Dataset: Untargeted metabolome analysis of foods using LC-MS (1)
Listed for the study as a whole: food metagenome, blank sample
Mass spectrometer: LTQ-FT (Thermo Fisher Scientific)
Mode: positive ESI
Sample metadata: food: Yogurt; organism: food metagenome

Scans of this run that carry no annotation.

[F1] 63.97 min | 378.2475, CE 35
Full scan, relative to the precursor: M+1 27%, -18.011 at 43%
[361.0524,999]; [359.9677,649]; [144.8162,499]; [343.1633,480]; [288.6802,330]; [278.9170,264]; [346.0114,214]; [151.1962,168];
[180.9398,165]; [126.9824,155]; [106.9329,146]; [332.3468,138]; [263.2871,124]; [135.0975,123]

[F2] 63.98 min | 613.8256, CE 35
[577.2576,999]; [596.2427,820]; [409.0262,765]; [330.0899,701]; [566.5740,575]; [536.5208,542]; [486.3080,514]; [331.2943,464];
[339.2962,452]; [544.4641,310]; [480.2648,269]; [586.7261,227]; [568.6433,146]; [525.3510,122]

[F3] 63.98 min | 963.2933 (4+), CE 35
[1944.7860,999]; [1207.1074,297]; [1965.1862,172]; [1972.3538,165]; [1169.0077,152]; [1989.4626,140]; [933.9744,129]; [1857.6439,126];
[984.5157,123]; [1992.8997,113]; [950.8438,111]; [1941.7537,109]; [935.9183,105]; [1976.8840,105]

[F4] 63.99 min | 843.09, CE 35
[766.7836,999]; [269.9077,311]; [723.1860,247]

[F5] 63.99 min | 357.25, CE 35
[339.2060,999]; [321.2110,81]; [315.8483,40]; [345.7652,33]

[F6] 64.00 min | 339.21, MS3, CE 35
[321.4137,999]; [243.5538,61]; [161.0744,49]; [297.3638,42]; [303.4450,41]; [175.2574,39]; [245.5536,38]; [221.0243,34];
[182.8678,30]

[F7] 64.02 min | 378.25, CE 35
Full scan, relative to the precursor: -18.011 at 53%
[360.2085,999]; [342.8849,786]; [361.1788,681]; [291.1838,246]; [329.0923,204]; [289.1195,202]; [357.8241,170]; [207.1272,152];
[263.0279,151]; [337.0515,139]; [169.0385,130]; [290.1570,117]; [326.7907,114]; [342.2320,113]

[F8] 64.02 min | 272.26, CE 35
[254.2513,999]; [254.9458,52]

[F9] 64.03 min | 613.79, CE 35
[568.8738,999]; [604.0004,804]; [493.3922,682]; [511.6661,682]; [546.2388,677]; [595.1662,575]; [567.0087,570]; [533.7374,503];
[596.6464,336]; [542.2750,333]; [264.3113,328]; [468.0811,316]; [483.5374,309]; [341.1748,273]

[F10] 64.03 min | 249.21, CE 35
[172.9753,999]; [114.8820,247]; [231.0539,98]; [116.9323,87]; [175.1048,64]; [207.9377,42]; [240.8498,37]

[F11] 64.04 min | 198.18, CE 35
[97.0164,999]; [82.9599,944]; [180.1748,924]; [110.9924,760]; [121.0097,694]; [107.0283,517]; [113.9044,444]; [128.1178,443];
[92.9383,371]; [68.9084,354]; [135.1282,276]; [156.1344,273]; [125.0153,252]; [181.2181,233]

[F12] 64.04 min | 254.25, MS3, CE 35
[236.2270,999]; [224.1668,622]; [237.2634,220]; [183.0314,139]; [107.0359,98]; [121.2092,95]; [135.1332,93]; [156.2394,90];
[234.3905,80]; [93.0148,62]; [80.8249,59]; [181.0839,57]; [94.9548,55]; [122.9384,38]
